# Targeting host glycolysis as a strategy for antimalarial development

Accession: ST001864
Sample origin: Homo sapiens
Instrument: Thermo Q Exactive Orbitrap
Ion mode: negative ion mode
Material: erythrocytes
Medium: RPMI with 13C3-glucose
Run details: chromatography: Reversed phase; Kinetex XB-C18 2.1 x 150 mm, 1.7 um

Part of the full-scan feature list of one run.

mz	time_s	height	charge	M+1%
359.119	71	2.3e5	-	-
314.885	71	2.1e5	-	-
396.887	71	2.1e5	-	-
146.064	71	2.0e5	-	-
187.001	71	2.0e5	-	-
380.914	71	1.9e5	-	-
162.039	71	1.9e5	-	-
386.859	71	1.7e5	-	-
198.975	71	1.6e5	-	-
325.125	71	1.5e5	-	-
136.050	71	1.5e5	-	-
186.037	71	1.4e5	-	-
326.049	71	1.4e5	-	-
152.045	71	1.3e5	-	-
134.035	71	1.3e5	-	-
99.007	71	1.2e5	-	-
144.028	71	1.1e5	-	-
229.023	71	9.9e4	-	-
484.836	71	9.7e4	-	-
486.833	71	9.6e4	-	-
307.065	71	8.4e4	-	-
402.833	71	7.2e4	-	-
237.091	71	7.1e7	1	8
182.065	71	1.1e7	1	3
179.055	71	9.9e6	1	7
335.068	71	5.6e6	1	11
319.094	71	3.7e6	1	9
71.012	71	2.2e6	1	11
242.087	71	2.0e6	-	-
92.033	71	1.7e6	-	-
88.039	71	1.6e6	-	-
119.034	71	1.4e6	-	-
113.023	71	1.3e6	-	-
116.033	71	1.3e6	-	-
120.037	71	1.2e6	-	-
143.034	71	9.1e5	-	-
79.956	71	8.5e5	-	-
74.022	71	8.5e5	-	-
417.071	71	7.4e5	-	-
433.045	71	5.5e5	-	-
515.048	71	5.4e5	-	-
238.089	71	4.5e5	-	-
212.064	71	4.1e5	-	-
131.034	71	3.8e5	-	-
74.023	71	3.7e5	-	-
122.044	71	3.6e5	-	-
61.019	71	3.4e5	-	-
531.022	71	3.1e5	-	-
324.090	71	2.9e5	-	-
149.044	71	2.7e5	-	-
499.075	71	2.5e5	-	-
501.033	71	2.5e5	-	-
118.050	71	2.4e5	-	-
401.097	71	2.4e5	-	-
79.955	71	2.3e5	-	-
134.044	71	2.1e5	-	-
243.039	71	2.0e5	-	-
151.051	71	2.0e5	-	-
115.030	71	1.5e5	-	-
328.135	71	1.4e5	-	-
485.059	71	1.3e5	-	-
156.026	71	1.3e5	-	-
170.042	71	1.1e5	-	-
695.028	71	1.0e5	-	-
172.001	71	1.0e5	-	-
277.033	71	9.8e4	-	-
387.026	71	9.5e4	-	-
125.023	71	9.0e4	-	-
95.012	71	8.1e4	-	-
164.054	72	1.9e6	1	4
161.044	72	1.8e6	1	6
101.023	72	1.8e6	-	-
114.055	72	1.5e6	-	-
102.026	72	9.8e5	1	9
160.988	72	7.8e5	-	-
340.064	72	5.6e5	-	-
176.962	72	5.4e5	-	-
532.925	72	5.1e5	1	11
337.054	72	4.8e5	-	-
305.023	72	4.1e5	-	-
220.082	72	3.3e5	-	-
321.080	72	2.9e5	-	-
228.039	72	2.7e5	-	-
196.058	72	2.5e5	-	-
85.028	72	2.2e5	-	-
492.906	72	2.1e5	-	-
141.010	72	1.8e5	-	-
438.041	72	1.4e5	-	-
590.883	72	1.3e5	-	-
323.038	72	1.3e5	-	-
136.941	72	1.2e5	-	-
628.999	72	1.2e5	-	-
435.031	72	1.2e5	-	-
159.076	72	1.0e5	-	-
518.949	72	1.0e5	-	-
406.956	72	8.2e4	-	-
152.054	72	8.2e4	-	-
582.980	72	7.4e4	-	-
422.067	72	7.0e4	-	-
130.086	73	1.8e7	1	6
116.070	73	3.8e6	1	4
239.077	73	2.5e6	1	7
212.090	73	2.4e6	1	7
228.064	73	1.6e6	1	9
180.066	73	1.6e6	-	-
138.055	73	1.4e6	-	-
198.074	73	1.3e6	-	-
148.042	73	9.8e5	-	-
214.048	73	9.5e5	-	-
313.161	73	6.5e5	-	-
310.151	73	6.0e5	-	-
312.926	73	4.7e5	-	-
404.958	73	4.7e5	-	-
403.000	73	4.5e5	-	-
328.900	73	4.2e5	-	-
209.004	73	4.1e5	-	-
135.030	73	3.9e5	-	-
204.019	73	3.9e5	-	-
230.046	73	3.6e5	-	-
188.045	73	3.6e5	-	-
394.929	73	3.1e5	-	-
132.011	73	2.5e5	-	-
518.909	73	2.5e5	-	-
134.046	73	2.4e5	-	-
508.880	73	2.1e5	-	-
310.067	73	2.0e5	-	-
246.020	73	2.0e5	-	-
112.050	73	1.8e5	-	-
408.044	73	1.7e5	-	-
291.007	73	1.7e5	-	-
396.926	73	1.5e5	-	-
428.874	73	1.4e5	-	-
390.943	73	1.3e5	-	-
136.039	73	1.3e5	-	-
422.930	73	1.2e5	-	-
584.938	73	1.2e5	-	-
612.343	73	1.2e5	-	-
478.891	73	1.1e5	-	-
378.956	73	1.1e5	-	-
296.052	73	1.1e5	-	-
576.868	73	1.0e5	-	-
476.932	73	9.4e4	-	-
688.861	73	9.1e4	-	-
485.003	73	8.3e4	-	-
122.023	73	8.1e4	-	-
127.995	73	7.4e4	-	-
83.012	73	7.3e4	-	-
150.055	73	7.2e4	-	-
504.934	73	5.4e4	-	-
127.000	73	7.5e6	1	4
60.016	73	6.9e6	-	-
374.245	73	5.6e6	1	23
221.121	73	5.2e6	1	9
434.266	73	3.6e6	1	24
61.016	73	1.7e6	-	-
121.028	73	1.3e6	-	-
420.250	73	1.2e6	1	30
418.974	73	1.0e6	1	14
322.955	73	7.5e5	1	10
224.978	73	6.5e5	-	-
420.932	73	6.0e5	-	-
338.929	73	5.4e5	-	-
306.981	73	5.2e5	-	-
207.105	73	5.0e5	-	-
516.951	73	4.7e5	-	-
410.903	73	4.2e5	-	-
240.952	73	4.1e5	-	-
410.221	73	3.4e5	-	-
299.099	73	3.1e5	-	-
436.906	73	2.9e5	-	-
353.049	73	2.7e5	-	-
151.039	73	2.6e5	-	-
502.935	73	2.6e5	-	-
426.877	73	2.6e5	-	-
296.952	73	2.4e5	-	-
412.901	73	2.4e5	-	-
314.924	73	2.2e5	-	-
321.145	73	2.1e5	-	-
388.984	73	2.1e5	-	-
330.898	73	2.0e5	-	-
598.954	73	1.8e5	-	-
211.127	73	1.8e5	-	-
222.120	73	1.7e5	-	-
630.902	73	1.7e5	-	-
406.917	73	1.7e5	-	-
308.940	73	1.7e5	-	-
600.912	73	1.5e5	-	-
486.961	73	1.3e5	-	-
510.878	73	1.3e5	-	-
606.858	73	1.3e5	-	-
494.865	73	1.3e5	-	-
412.862	73	1.2e5	-	-
285.083	73	1.2e5	-	-
292.966	73	1.2e5	-	-
324.913	73	1.2e5	-	-
371.059	73	1.1e5	-	-
340.927	73	1.1e5	-	-
298.950	73	1.0e5	-	-
136.015	73	9.6e4	-	-
712.905	73	9.5e4	-	-
